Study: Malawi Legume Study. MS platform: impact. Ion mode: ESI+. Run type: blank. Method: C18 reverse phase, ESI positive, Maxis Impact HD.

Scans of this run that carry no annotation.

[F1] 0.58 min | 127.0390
peak 127.0375 I=1000
peak 84.9591 I=253
peak 120.9808 I=36

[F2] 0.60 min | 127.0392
peak 127.0384 I=1000
peak 84.9590 I=190
peak 102.9703 I=177
peak 108.0430 I=64
peak 95.0537 I=43
peak 81.0716 I=37
peak 86.9421 I=32
peak 84.0452 I=21

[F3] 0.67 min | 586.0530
peak 586.0492 I=1000
peak 558.0192 I=593
peak 413.9809 I=166
peak 408.9181 I=109
peak 237.0760 I=103
peak 264.0575 I=99
peak 326.0996 I=96
peak 205.9596 I=93
peak 541.3481 I=89
peak 475.9962 I=83
peak 559.0131 I=83
peak 135.0070 I=79
peak 308.8702 I=79
peak 328.9429 I=79

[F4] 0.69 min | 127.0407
peak 127.0397 I=1000
peak 84.9594 I=419
peak 109.0461 I=54
peak 84.0437 I=52
peak 102.9723 I=45
peak 125.0715 I=43

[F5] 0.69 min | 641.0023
peak 640.9977 I=1000
peak 602.0207 I=686
peak 577.1710 I=205
peak 401.4341 I=184
peak 198.0800 I=151
peak 111.0144 I=146
peak 136.9029 I=146
peak 252.9068 I=142
peak 633.4779 I=142
peak 560.9260 I=130
peak 318.9999 I=125
peak 242.0285 I=121
peak 256.9872 I=121
peak 374.9510 I=105

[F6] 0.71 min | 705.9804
peak 644.0121 I=1000
peak 705.9840 I=597
peak 602.0171 I=280
peak 645.0049 I=183
peak 643.9117 I=109
peak 657.9728 I=103
peak 646.0456 I=100
peak 518.0031 I=97
peak 441.8945 I=86
peak 640.9999 I=83
peak 366.9130 I=77
peak 622.0293 I=74
peak 624.5440 I=74
peak 337.0966 I=71

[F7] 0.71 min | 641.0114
peak 421.9226 I=1000
peak 602.0223 I=1000
peak 447.1190 I=947
peak 283.9791 I=842
peak 244.9161 I=763
peak 375.9594 I=737
peak 540.0142 I=711
peak 550.9329 I=711
peak 594.7657 I=711
peak 520.0101 I=684
peak 564.5682 I=684
peak 582.0154 I=684
peak 617.9586 I=658
peak 445.9096 I=632

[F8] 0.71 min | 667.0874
peak 622.0292 I=1000
peak 623.0320 I=145
peak 621.8899 I=102
peak 558.0377 I=97
peak 540.0113 I=96
peak 475.9962 I=85
peak 621.8494 I=52
peak 289.9524 I=50
peak 617.2494 I=47
peak 402.4041 I=46
peak 604.5959 I=46
peak 206.9706 I=42
peak 262.9782 I=42
peak 355.2823 I=42

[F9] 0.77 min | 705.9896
peak 644.0081 I=1000
peak 705.9850 I=313
peak 602.0275 I=224
peak 645.0066 I=166
peak 582.0370 I=145
peak 643.9376 I=130
peak 537.9639 I=74
peak 566.3997 I=69
peak 191.9686 I=67
peak 643.4492 I=67
peak 330.9652 I=65
peak 393.9464 I=65
peak 526.8943 I=65
peak 623.0144 I=65

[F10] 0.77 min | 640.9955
peak 602.0153 I=1000
peak 582.0160 I=415
peak 376.7391 I=402
peak 513.2300 I=366
peak 354.0093 I=329
peak 287.9491 I=317
peak 402.1341 I=317
peak 389.8941 I=305
peak 571.1362 I=305
peak 603.0124 I=293
peak 489.0170 I=280
peak 149.0645 I=268
peak 353.9353 I=268
peak 569.1977 I=268

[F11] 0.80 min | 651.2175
peak 337.1013 I=1000
peak 338.1066 I=390
peak 322.8186 I=114
peak 337.0539 I=95
peak 339.3366 I=86
peak 509.6096 I=81
peak 176.0541 I=78
peak 447.2612 I=78
peak 279.0896 I=75
peak 367.1625 I=70
peak 647.3981 I=70
peak 536.7816 I=67
peak 524.9500 I=64
peak 224.9454 I=61

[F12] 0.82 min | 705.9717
peak 644.0093 I=1000
peak 705.9679 I=515
peak 645.0141 I=300
peak 602.0214 I=229
peak 643.9343 I=138
peak 645.0870 I=126
peak 622.0171 I=124
peak 354.9196 I=112
peak 591.8420 I=100
peak 307.9465 I=97
peak 214.8913 I=94
peak 372.3446 I=94
peak 318.9666 I=88
peak 82.9468 I=85

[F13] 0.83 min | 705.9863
peak 644.0097 I=1000
peak 705.9837 I=380
peak 645.0157 I=239
peak 602.0210 I=198
peak 646.0170 I=88
peak 641.1609 I=80
peak 622.0270 I=76
peak 645.0649 I=68
peak 301.1044 I=67
peak 495.8658 I=63
peak 177.0099 I=59
peak 464.4514 I=55
peak 643.8761 I=55
peak 685.9836 I=55

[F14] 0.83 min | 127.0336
peak 127.0373 I=1000
peak 84.9573 I=362
peak 99.0015 I=68
peak 102.9695 I=49
peak 109.0399 I=40

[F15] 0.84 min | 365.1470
peak 219.0201 I=1000
peak 310.0271 I=641
peak 344.9781 I=641
peak 198.9135 I=509
peak 339.2216 I=472
peak 138.0143 I=453
peak 313.9109 I=415
peak 294.9028 I=396
peak 339.9299 I=396
peak 317.1219 I=358
peak 305.2476 I=340
peak 343.0530 I=340
peak 362.9048 I=340
peak 363.2551 I=340

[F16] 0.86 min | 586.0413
peak 558.0203 I=1000
peak 272.9325 I=243
peak 455.9827 I=243
peak 331.9488 I=214
peak 559.0035 I=214
peak 307.1561 I=162
peak 225.9293 I=148
peak 204.9882 I=143
peak 393.9704 I=133
peak 249.9758 I=129
peak 556.9780 I=129
peak 428.0042 I=124
peak 290.0827 I=119
peak 395.9749 I=119

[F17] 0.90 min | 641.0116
peak 641.0063 I=1000
peak 602.0172 I=688
peak 494.9476 I=102
peak 400.8370 I=98
peak 414.9336 I=98
peak 529.0056 I=92
peak 421.2418 I=89
peak 256.9487 I=85
peak 509.2232 I=85
peak 220.9176 I=82
peak 295.0975 I=82
peak 298.8949 I=82
peak 544.9396 I=82
peak 291.3257 I=79

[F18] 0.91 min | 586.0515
peak 586.0466 I=1000
peak 558.0164 I=288
peak 510.8874 I=117
peak 559.0151 I=99
peak 527.0256 I=96
peak 329.9611 I=90
peak 486.0988 I=87
peak 234.9592 I=84
peak 279.0892 I=84
peak 396.8756 I=81
peak 424.1639 I=81
peak 228.0706 I=75
peak 284.8730 I=75
peak 225.9304 I=72

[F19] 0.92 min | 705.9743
peak 644.0149 I=1000
peak 705.9846 I=433
peak 602.0202 I=281
peak 645.0134 I=192
peak 622.0317 I=174
peak 603.0158 I=162
peak 398.0266 I=131
peak 331.9435 I=128
peak 270.1303 I=116
peak 582.0213 I=110
peak 338.2160 I=104
peak 267.9821 I=101
peak 571.1955 I=94
peak 452.9151 I=91

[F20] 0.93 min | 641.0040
peak 602.0239 I=1000
peak 342.0403 I=472
peak 487.5716 I=472
peak 640.9960 I=406
peak 603.0758 I=385
peak 311.9355 I=374
peak 225.9420 I=330
peak 309.9518 I=330
peak 386.0047 I=330
peak 542.0134 I=330
peak 638.9684 I=286
peak 408.9673 I=264
peak 562.0161 I=264
peak 265.8955 I=253

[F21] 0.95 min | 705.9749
peak 644.0091 I=1000
peak 705.9752 I=372
peak 602.0246 I=188
peak 582.0053 I=103
peak 370.0708 I=95
peak 244.9769 I=93
peak 643.9291 I=93
peak 603.0248 I=85
peak 622.0148 I=83
peak 645.0096 I=83
peak 411.1274 I=77
peak 88.1105 I=65
peak 456.0769 I=65
peak 645.2376 I=65

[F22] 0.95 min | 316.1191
peak 149.0592 I=1000
peak 150.0649 I=141
peak 105.0327 I=130
peak 278.1454 I=42
peak 172.0266 I=35
peak 104.9013 I=31
peak 150.0343 I=31
peak 245.0676 I=28
peak 285.8935 I=27
peak 174.8992 I=26
peak 216.9791 I=26
peak 263.0775 I=26
peak 106.0327 I=25
peak 304.0995 I=22

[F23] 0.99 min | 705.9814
peak 644.0093 I=1000
peak 705.9776 I=247
peak 645.0053 I=169
peak 622.0219 I=141
peak 309.9584 I=61
peak 204.9741 I=60
peak 450.9458 I=57
peak 88.0754 I=55
peak 334.9214 I=54
peak 331.9524 I=52
peak 704.0086 I=51
peak 317.0705 I=49
peak 226.2261 I=48
peak 248.9137 I=48

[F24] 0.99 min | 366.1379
peak 336.4003 I=1000
peak 358.2441 I=1000
peak 105.0324 I=750
peak 322.1440 I=694
peak 325.9393 I=694
peak 342.0928 I=667
peak 342.9434 I=667
peak 359.2426 I=583
peak 336.1961 I=556
peak 150.0286 I=500
peak 248.9013 I=500

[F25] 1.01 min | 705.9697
peak 644.0114 I=1000
peak 705.9761 I=408
peak 602.0133 I=305
peak 645.0218 I=162
peak 685.9667 I=117
peak 373.2451 I=77
peak 468.9784 I=75
peak 521.9941 I=75
peak 384.9506 I=70
peak 249.9690 I=68
peak 284.9898 I=68
peak 353.0129 I=68
peak 467.9985 I=68
peak 427.0257 I=66

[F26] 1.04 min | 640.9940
peak 602.0230 I=1000
peak 562.0101 I=489
peak 252.9406 I=477
peak 380.9271 I=455
peak 603.0394 I=421
peak 337.0935 I=409
peak 435.9737 I=398
peak 604.0252 I=386
peak 226.9792 I=364
peak 564.8494 I=364
peak 519.8734 I=341
peak 161.0331 I=330
peak 242.0636 I=318
peak 430.8593 I=307

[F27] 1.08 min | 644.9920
peak 641.5034 I=1000
peak 602.0272 I=410
peak 160.9911 I=242
peak 554.9539 I=221
peak 269.0012 I=215
peak 510.1646 I=215
peak 534.4730 I=215
peak 387.0307 I=208
peak 180.0226 I=201
peak 347.9378 I=195
peak 199.9859 I=168
peak 245.9311 I=168
peak 267.9542 I=168
peak 278.9633 I=168

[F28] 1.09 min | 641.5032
peak 602.0287 I=1000
peak 641.4998 I=516
peak 93.9589 I=381
peak 306.0554 I=317
peak 453.9791 I=286
peak 376.8130 I=278
peak 582.0394 I=278
peak 267.9407 I=246
peak 290.9719 I=230
peak 313.9561 I=230
peak 390.9021 I=230
peak 482.5283 I=230
peak 422.8711 I=206
peak 162.9573 I=198

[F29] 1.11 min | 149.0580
peak 149.0601 I=1000
peak 105.0322 I=380
peak 130.0874 I=164
peak 130.0196 I=69
peak 106.0337 I=45
peak 132.0027 I=39
peak 127.0007 I=35

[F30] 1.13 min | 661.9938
peak 622.0319 I=1000
peak 659.9828 I=273
peak 621.9802 I=222
peak 246.9210 I=170
peak 621.8586 I=145
peak 444.8360 I=129
peak 289.9469 I=119
peak 333.9505 I=109
peak 574.4487 I=109
peak 168.0029 I=87
peak 292.0979 I=87
peak 508.0510 I=87
peak 520.1024 I=87
peak 605.6110 I=87

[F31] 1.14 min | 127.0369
peak 127.0400 I=1000
peak 84.9583 I=439
peak 120.9797 I=72
peak 110.0622 I=63
peak 85.9640 I=59
peak 81.0274 I=52

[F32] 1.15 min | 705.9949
peak 644.0118 I=1000
peak 602.0269 I=319
peak 582.0145 I=185
peak 622.0282 I=172
peak 643.9597 I=166
peak 408.1746 I=139
peak 645.0079 I=136
peak 455.9822 I=98
peak 365.1377 I=93
peak 650.0187 I=82
peak 543.3897 I=79
peak 251.9361 I=76
peak 618.6863 I=76
peak 360.8485 I=74

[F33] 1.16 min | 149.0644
peak 105.0340 I=1000
peak 130.0865 I=634
peak 122.0193 I=604
peak 131.9880 I=307
peak 97.0062 I=267
peak 117.0250 I=228
peak 106.0339 I=218
peak 126.9931 I=178
peak 121.9955 I=168

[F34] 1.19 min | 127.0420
peak 84.9599 I=1000
peak 110.0548 I=165
peak 102.9706 I=159
peak 120.9850 I=147
peak 108.0420 I=135

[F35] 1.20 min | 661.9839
peak 622.0250 I=1000
peak 455.9821 I=207
peak 659.9700 I=175
peak 540.0024 I=163
peak 660.0035 I=154
peak 602.0198 I=148
peak 331.9563 I=124
peak 661.9796 I=124
peak 413.9823 I=115
peak 517.7891 I=109
peak 558.0098 I=98
peak 608.4376 I=98
peak 643.2687 I=95
peak 659.9194 I=92

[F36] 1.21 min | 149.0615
peak 149.0593 I=1000
peak 122.0157 I=88
peak 105.0332 I=63
peak 105.0129 I=50
peak 135.0066 I=39
peak 144.9573 I=39
peak 95.0455 I=36
peak 106.0357 I=36
peak 119.9960 I=35
peak 121.0273 I=33
peak 98.9732 I=31
peak 88.9495 I=30

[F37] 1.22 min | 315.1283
peak 149.0585 I=1000
peak 105.0322 I=130
peak 150.0626 I=100
peak 292.0472 I=29
peak 305.1477 I=29
peak 279.2386 I=27
peak 292.9582 I=27
peak 245.0683 I=26
peak 263.0766 I=25
peak 112.9896 I=23
peak 232.9828 I=23
peak 75.0435 I=23
peak 313.2213 I=23
peak 234.9268 I=22

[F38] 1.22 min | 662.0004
peak 622.0265 I=1000
peak 659.9960 I=219
peak 621.9775 I=173
peak 477.9894 I=111
peak 212.9134 I=87
peak 287.9584 I=81
peak 455.9753 I=78
peak 641.5203 I=76
peak 371.9718 I=72
peak 517.8998 I=70
peak 621.8947 I=70
peak 623.0371 I=68
peak 320.9996 I=66
peak 345.0101 I=60

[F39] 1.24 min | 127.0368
peak 127.0387 I=1000
peak 84.9588 I=316
peak 102.9717 I=27
peak 85.0524 I=21
peak 100.0769 I=20

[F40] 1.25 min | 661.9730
peak 622.0293 I=1000
peak 659.9857 I=235
peak 640.9973 I=134
peak 539.9993 I=127
peak 558.0195 I=113
peak 413.9823 I=106
peak 291.9359 I=92
peak 125.9857 I=85
peak 423.8403 I=77
peak 357.3117 I=70
peak 290.9273 I=68
peak 642.0090 I=68
peak 622.1365 I=63
peak 120.9987 I=59

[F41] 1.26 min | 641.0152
peak 602.0220 I=1000
peak 415.9324 I=272
peak 500.4727 I=238
peak 342.9644 I=225
peak 519.9990 I=225
peak 227.9326 I=205
peak 393.9676 I=199
peak 470.9412 I=192
peak 507.9109 I=192
peak 228.9067 I=185
peak 391.0663 I=185
peak 170.8900 I=172
peak 228.9726 I=172
peak 325.9766 I=172

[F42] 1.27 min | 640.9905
peak 602.0113 I=1000
peak 317.9475 I=405
peak 464.8737 I=392
peak 518.7571 I=380
peak 431.1333 I=367
peak 450.3759 I=367
peak 334.9999 I=354
peak 455.1312 I=354
peak 202.0157 I=342
peak 551.8920 I=329
peak 149.0584 I=316
peak 212.9837 I=316
peak 361.9923 I=316
peak 538.9118 I=316

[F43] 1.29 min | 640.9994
peak 641.0012 I=1000
peak 602.0258 I=590
peak 582.0252 I=118
peak 622.0218 I=108
peak 562.0103 I=104
peak 249.9786 I=101
peak 393.9740 I=97
peak 458.9924 I=94
peak 576.9595 I=94
peak 603.0276 I=94
peak 615.3538 I=94
peak 329.1322 I=87
peak 359.0115 I=87
peak 226.9345 I=80

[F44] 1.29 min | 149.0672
peak 105.0314 I=1000
peak 132.0027 I=455
peak 130.0854 I=227
peak 145.0042 I=200
peak 128.0164 I=191
peak 118.0661 I=154

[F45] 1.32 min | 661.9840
peak 622.0234 I=1000
peak 659.9833 I=395
peak 558.0201 I=169
peak 540.0051 I=140
peak 291.9398 I=117
peak 602.0308 I=107
peak 621.9406 I=104
peak 546.8403 I=94
peak 640.9974 I=94
peak 498.4724 I=91
peak 320.6624 I=88
peak 393.9795 I=78
peak 155.0034 I=75
peak 245.9048 I=75

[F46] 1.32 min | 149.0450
peak 105.0310 I=1000
peak 130.0087 I=351
peak 130.0879 I=319
peak 106.0374 I=287
peak 88.9506 I=234
peak 120.0296 I=234
peak 122.0221 I=223
peak 126.9712 I=223
peak 113.9618 I=202
peak 106.9454 I=191
peak 120.9981 I=191

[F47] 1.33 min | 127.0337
peak 84.9594 I=1000
peak 108.0464 I=414
peak 98.0527 I=186
peak 87.0438 I=179
peak 102.9697 I=171
peak 109.0256 I=171

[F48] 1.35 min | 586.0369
peak 558.0100 I=1000
peak 393.9672 I=464
peak 475.9876 I=253
peak 269.9783 I=235
peak 301.2584 I=211
peak 290.9297 I=181
peak 468.9366 I=181
peak 499.9926 I=181
peak 512.5257 I=175
peak 275.1919 I=169
peak 159.0046 I=163
peak 206.9638 I=163
peak 246.8920 I=163
peak 537.1772 I=163

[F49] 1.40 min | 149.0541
peak 105.0314 I=1000
peak 130.0878 I=300
peak 92.0598 I=290
peak 132.0025 I=270
peak 144.9203 I=270
peak 80.9939 I=250
peak 126.9975 I=220
peak 146.9948 I=220
peak 114.0900 I=210

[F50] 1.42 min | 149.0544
peak 132.0069 I=1000
peak 105.0335 I=852
peak 117.0245 I=541
peak 110.0065 I=459
peak 105.1327 I=410
peak 99.0033 I=393
peak 102.9713 I=393
peak 130.0085 I=393
peak 118.9842 I=328
peak 146.0125 I=311

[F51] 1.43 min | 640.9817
peak 602.0207 I=1000
peak 399.0700 I=279
peak 485.8663 I=272
peak 574.9609 I=265
peak 438.4278 I=250
peak 228.0162 I=213
peak 316.9427 I=206
peak 328.9580 I=206
peak 393.7952 I=206
peak 246.9138 I=199
peak 435.9681 I=199
peak 474.9035 I=191
peak 263.2101 I=184
peak 289.9611 I=184

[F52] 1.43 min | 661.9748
peak 622.0260 I=1000
peak 659.9907 I=136
peak 659.9469 I=100
peak 477.9926 I=99
peak 269.9355 I=84
peak 415.9742 I=84
peak 455.9886 I=83
peak 242.9340 I=73
peak 348.6769 I=73
peak 641.0143 I=71
peak 311.9412 I=70
peak 540.0062 I=66
peak 329.9582 I=58
peak 518.0042 I=58

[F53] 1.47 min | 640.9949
peak 640.9999 I=1000
peak 602.0266 I=470
peak 602.9581 I=243
peak 85.9793 I=222
peak 619.1019 I=184
peak 371.9688 I=178
peak 475.9886 I=178
peak 258.0638 I=173
peak 525.8762 I=173
peak 225.9369 I=157
peak 373.9516 I=151
peak 501.9423 I=151
peak 576.6353 I=151
peak 247.9297 I=146

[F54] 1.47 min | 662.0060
peak 622.0312 I=1000
peak 540.0039 I=198
peak 602.0182 I=141
peak 641.0212 I=110
peak 415.9706 I=104
peak 245.9444 I=82
peak 659.9766 I=78
peak 280.1096 I=73
peak 185.9432 I=63
peak 298.0240 I=63
peak 659.8606 I=59
peak 338.1062 I=53
peak 494.1564 I=53
peak 537.8613 I=53

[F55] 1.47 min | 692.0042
peak 622.0284 I=1000
peak 361.0752 I=119
peak 540.0069 I=116
peak 331.0088 I=113
peak 669.5287 I=113
peak 371.9549 I=100
peak 582.0107 I=100
peak 528.7559 I=97
peak 623.0323 I=88
peak 543.9727 I=81
peak 486.8984 I=78
peak 161.0080 I=75
peak 246.9283 I=75
peak 519.9958 I=75

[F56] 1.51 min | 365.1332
peak 365.1372 I=1000
peak 339.2154 I=179
peak 149.0191 I=162
peak 191.0262 I=114
peak 235.0317 I=110
peak 316.8605 I=110
peak 243.1010 I=107
peak 242.1152 I=103
peak 319.1381 I=103
peak 187.0089 I=72
peak 248.0154 I=65
peak 357.8748 I=62
peak 343.9969 I=59
peak 363.1676 I=55

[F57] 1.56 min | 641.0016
peak 641.0042 I=1000
peak 602.0159 I=286
peak 582.0212 I=108
peak 527.8754 I=103
peak 601.9772 I=98
peak 436.4283 I=90
peak 399.0746 I=87
peak 622.0269 I=85
peak 349.9645 I=79
peak 560.5895 I=79
peak 227.9613 I=77
peak 455.9107 I=77
peak 581.1292 I=77
peak 434.9053 I=74

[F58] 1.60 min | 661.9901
peak 622.0259 I=1000
peak 659.9830 I=420
peak 339.9807 I=157
peak 540.0120 I=144
peak 413.9715 I=138
peak 212.9183 I=128
peak 639.0167 I=128
peak 641.0125 I=128
peak 313.9364 I=111
peak 297.0119 I=102
peak 650.0080 I=98
peak 166.9774 I=95
peak 495.1981 I=95
peak 651.0379 I=95

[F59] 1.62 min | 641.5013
peak 641.4974 I=1000
peak 602.0209 I=957
peak 561.9696 I=474
peak 603.0297 I=353
peak 256.9427 I=310
peak 478.5108 I=310
peak 334.1001 I=302
peak 541.9983 I=302
peak 475.9717 I=293
peak 557.4803 I=293
peak 284.9282 I=276
peak 373.9597 I=267
peak 601.9788 I=259
peak 149.0586 I=250

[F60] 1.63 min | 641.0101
peak 641.0014 I=1000
peak 602.0314 I=579
peak 517.9964 I=153
peak 567.4410 I=145
peak 550.8524 I=140
peak 228.9094 I=136
peak 224.9421 I=128
peak 308.9892 I=128
peak 415.9870 I=123
peak 371.9363 I=111
peak 497.2528 I=111
peak 330.9664 I=106
peak 541.9798 I=102
peak 331.9622 I=98

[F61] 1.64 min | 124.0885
peak 124.0866 I=1000
peak 84.9611 I=216

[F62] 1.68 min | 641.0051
peak 602.0269 I=1000
peak 641.0046 I=793
peak 622.0340 I=469
peak 455.9778 I=317
peak 393.9758 I=310
peak 619.9747 I=276
peak 333.4118 I=248
peak 435.9799 I=248
peak 504.4079 I=248
peak 579.9551 I=200
peak 140.0727 I=193
peak 371.9691 I=186
peak 372.9465 I=186
peak 377.8418 I=186

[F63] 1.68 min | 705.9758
peak 644.0117 I=1000
peak 602.0160 I=258
peak 645.0231 I=233
peak 337.9728 I=115
peak 519.1506 I=115
peak 290.0175 I=112
peak 622.0248 I=109
peak 685.9790 I=100
peak 316.0444 I=97
peak 697.9781 I=91
peak 436.0072 I=88
peak 105.0335 I=85
peak 189.0455 I=82
peak 677.9844 I=79

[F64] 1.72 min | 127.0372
peak 127.0386 I=1000
peak 84.9577 I=607
peak 80.0491 I=71
peak 84.0524 I=54
peak 108.0450 I=54
peak 85.9638 I=51

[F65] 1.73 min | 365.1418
peak 365.1369 I=1000
peak 99.1159 I=139
peak 339.2261 I=131
peak 306.9315 I=122
peak 223.0641 I=99
peak 272.0593 I=94
peak 217.1461 I=77
peak 149.0212 I=68
peak 165.0924 I=65
peak 325.1411 I=65
peak 339.9182 I=65
peak 214.9740 I=60
peak 154.9415 I=57
peak 248.9155 I=54

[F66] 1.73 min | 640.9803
peak 602.0280 I=1000
peak 622.0345 I=500
peak 268.0089 I=384
peak 562.0420 I=360
peak 415.1618 I=349
peak 121.9963 I=337
peak 203.8707 I=337
peak 511.9893 I=337
peak 539.9976 I=337
peak 292.8941 I=325
peak 332.8975 I=325
peak 163.1878 I=314
peak 567.1004 I=314
peak 460.8450 I=302

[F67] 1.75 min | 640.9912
peak 602.0206 I=1000
peak 621.9915 I=376
peak 241.0800 I=308
peak 603.0227 I=299
peak 266.9271 I=256
peak 473.9232 I=256
peak 547.0510 I=256
peak 308.9653 I=248
peak 596.9311 I=248
peak 470.8750 I=239
peak 501.9096 I=205
peak 120.9865 I=197
peak 337.1077 I=197
peak 338.9467 I=197

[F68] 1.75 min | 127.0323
peak 84.9609 I=1000
peak 114.0440 I=193
peak 108.0459 I=161
peak 84.0436 I=128
peak 116.9689 I=123
peak 102.9654 I=86

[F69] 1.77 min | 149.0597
peak 149.0582 I=1000
peak 132.0027 I=158
peak 105.0356 I=139
peak 130.0923 I=91
peak 121.0279 I=80
peak 116.9652 I=45
peak 122.0178 I=43

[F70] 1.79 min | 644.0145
peak 644.0100 I=1000
peak 641.0009 I=189
peak 641.5038 I=85
peak 602.0294 I=65
peak 311.2374 I=29
peak 582.0175 I=27
peak 471.2191 I=25
peak 542.0137 I=20
peak 406.3774 I=19
peak 528.7061 I=18
peak 165.0046 I=18
peak 635.2618 I=18
peak 320.3127 I=17
peak 603.0273 I=17

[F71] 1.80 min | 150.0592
peak 150.0598 I=1000
peak 105.0340 I=634
peak 99.0013 I=464
peak 132.0022 I=321
peak 140.0334 I=268
peak 114.0870 I=250
peak 122.0204 I=250
peak 127.0323 I=214
peak 126.9968 I=196

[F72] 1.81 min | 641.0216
peak 602.0248 I=1000
peak 623.0295 I=283
peak 582.0170 I=245
peak 265.9618 I=217
peak 631.7286 I=196
peak 337.1047 I=190
peak 540.0084 I=185
peak 572.9405 I=179
peak 620.7874 I=179
peak 328.1081 I=174
peak 337.9923 I=158
peak 458.6598 I=147
peak 555.2267 I=147
peak 603.0984 I=147

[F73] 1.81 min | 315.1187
peak 149.0592 I=1000
peak 150.0653 I=159
peak 105.0317 I=154
peak 295.2007 I=32
peak 149.0013 I=28
peak 232.9323 I=27
peak 219.0204 I=26
peak 291.9363 I=24
peak 176.0883 I=23
peak 303.9218 I=22
peak 311.9044 I=22
peak 124.0846 I=21

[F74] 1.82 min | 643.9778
peak 602.0201 I=1000
peak 641.0115 I=736
peak 641.5069 I=547
peak 641.6715 I=198
peak 642.0038 I=193
peak 529.2076 I=184
peak 254.9245 I=179
peak 414.9467 I=165
peak 183.9603 I=151
peak 359.2368 I=151
peak 527.0302 I=151
peak 372.0312 I=141
peak 269.9969 I=137
peak 332.9341 I=137

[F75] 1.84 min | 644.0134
peak 644.0106 I=1000
peak 641.0008 I=100
peak 602.0214 I=76
peak 641.4984 I=31
peak 582.0090 I=20
peak 641.7479 I=19
peak 622.0269 I=17
peak 208.9270 I=17
peak 317.8993 I=16
peak 634.1091 I=14
peak 637.9622 I=14
peak 107.9312 I=14
peak 345.0306 I=13
peak 583.0182 I=13

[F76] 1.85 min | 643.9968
peak 641.0086 I=1000
peak 641.5049 I=327
peak 540.0026 I=240
peak 602.0185 I=214
peak 538.0069 I=189
peak 507.7895 I=184
peak 641.2483 I=184
peak 274.9374 I=179
peak 332.9120 I=179
peak 341.9485 I=173
peak 622.0350 I=173
peak 642.0033 I=173
peak 275.8752 I=168
peak 603.0227 I=168

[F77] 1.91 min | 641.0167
peak 602.0246 I=1000
peak 622.0223 I=252
peak 317.9955 I=239
peak 614.4404 I=213
peak 184.9440 I=200
peak 273.0536 I=187
peak 398.9909 I=187
peak 473.0567 I=181
peak 314.0447 I=174
peak 290.0008 I=168
peak 186.9662 I=161
peak 187.0151 I=161
peak 478.0301 I=155
peak 542.0208 I=155

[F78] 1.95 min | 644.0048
peak 644.0092 I=1000
peak 641.0021 I=162
peak 602.0220 I=42
peak 641.4956 I=24
peak 402.6650 I=21
peak 539.9949 I=20
peak 393.9666 I=16
peak 405.8070 I=16
peak 255.0278 I=16
peak 215.0294 I=14
peak 523.1899 I=14
peak 562.0157 I=13
peak 331.9294 I=12
peak 397.9766 I=12

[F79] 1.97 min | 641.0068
peak 641.0059 I=1000
peak 602.0323 I=631
peak 582.0108 I=446
peak 331.9578 I=223
peak 603.0256 I=202
peak 601.9446 I=185
peak 398.9602 I=150
peak 338.1173 I=146
peak 561.9225 I=146
peak 191.9713 I=137
peak 174.8759 I=133
peak 195.0334 I=129
peak 542.0131 I=124
peak 338.3163 I=120

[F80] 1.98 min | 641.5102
peak 602.0165 I=1000
peak 641.5031 I=396
peak 603.0339 I=331
peak 378.8885 I=302
peak 300.9512 I=295
peak 639.3939 I=273
peak 469.8977 I=259
peak 356.6810 I=245
peak 340.0028 I=237
peak 412.8628 I=230
peak 622.0319 I=223
peak 537.9020 I=216
peak 339.0052 I=201
peak 416.9146 I=201

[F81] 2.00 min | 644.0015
peak 641.0031 I=1000
peak 602.0173 I=304
peak 640.9563 I=207
peak 641.4965 I=185
peak 641.2529 I=159
peak 622.0247 I=155
peak 228.0472 I=142
peak 639.9612 I=117
peak 351.9741 I=113
peak 603.2953 I=110
peak 403.1417 I=104
peak 251.9926 I=100
peak 567.3794 I=94
peak 269.9783 I=91

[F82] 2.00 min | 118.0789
peak 91.0541 I=1000

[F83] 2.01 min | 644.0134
peak 644.0104 I=1000
peak 641.0054 I=183
peak 602.0240 I=51
peak 641.5087 I=45
peak 315.0766 I=23
peak 504.0446 I=17
peak 637.9819 I=16
peak 374.0957 I=15
peak 522.9875 I=15
peak 642.0095 I=15
peak 591.7639 I=14
peak 539.2568 I=13
peak 562.0063 I=13
peak 390.9467 I=12

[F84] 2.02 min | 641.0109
peak 641.0071 I=1000
peak 602.0237 I=659
peak 582.0307 I=363
peak 309.9229 I=281
peak 562.0073 I=274
peak 533.5149 I=259
peak 603.0372 I=252
peak 455.6991 I=244
peak 341.0915 I=237
peak 291.9368 I=230
peak 162.9802 I=222
peak 266.0488 I=215
peak 325.2814 I=215
peak 168.0047 I=200

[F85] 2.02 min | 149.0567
peak 149.0595 I=1000
peak 105.0341 I=176
peak 122.0150 I=95
peak 127.0128 I=63
peak 92.9540 I=60
peak 140.0286 I=53
peak 121.0213 I=44
peak 108.0544 I=42

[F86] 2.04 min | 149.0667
peak 105.0348 I=1000
peak 131.9992 I=427
peak 147.0408 I=337
peak 95.0413 I=326
peak 131.0900 I=326
peak 104.0082 I=315
peak 109.0736 I=292
peak 78.0404 I=225
peak 132.9688 I=213
peak 130.9601 I=202

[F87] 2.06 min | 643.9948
peak 602.0231 I=1000
peak 641.0073 I=974
peak 641.4933 I=539
peak 416.9571 I=263
peak 335.9340 I=256
peak 640.9250 I=218
peak 424.2144 I=205
peak 577.1183 I=205
peak 532.8393 I=199
peak 283.8127 I=192
peak 407.5010 I=192
peak 641.3987 I=186
peak 311.9420 I=180
peak 314.8304 I=180

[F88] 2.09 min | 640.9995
peak 602.0218 I=1000
peak 641.0047 I=802
peak 373.9648 I=248
peak 455.9930 I=208
peak 516.1766 I=198
peak 518.0015 I=183
peak 241.9550 I=173
peak 326.9971 I=173
peak 542.0125 I=173
peak 297.1006 I=168
peak 531.9575 I=158
peak 374.9642 I=149
peak 432.9703 I=149
peak 464.4836 I=149

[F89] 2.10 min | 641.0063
peak 641.0090 I=1000
peak 602.0242 I=420
peak 246.9364 I=150
peak 582.0185 I=123
peak 314.2185 I=106
peak 313.9478 I=95
peak 315.0422 I=93
peak 512.8445 I=90
peak 391.9848 I=87
peak 402.8741 I=87
peak 392.8696 I=82
peak 562.0116 I=82
peak 272.1063 I=79
peak 455.9841 I=79

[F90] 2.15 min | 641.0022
peak 641.0071 I=1000
peak 602.0223 I=321
peak 617.9675 I=107
peak 437.9790 I=90
peak 297.9868 I=88
peak 393.9677 I=85
peak 331.9507 I=82
peak 311.2627 I=79
peak 250.9401 I=74
peak 286.0692 I=74
peak 494.1138 I=74
peak 289.9382 I=71
peak 296.8812 I=71
peak 542.0053 I=71

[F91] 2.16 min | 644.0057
peak 644.0091 I=1000
peak 641.0059 I=160
peak 602.0295 I=62
peak 641.5024 I=47
peak 538.0104 I=22
peak 603.0130 I=22
peak 518.0048 I=19
peak 641.9991 I=19
peak 641.8807 I=14
peak 246.9013 I=14
peak 582.0141 I=14
peak 186.9627 I=13
peak 243.9377 I=13
peak 332.1495 I=12
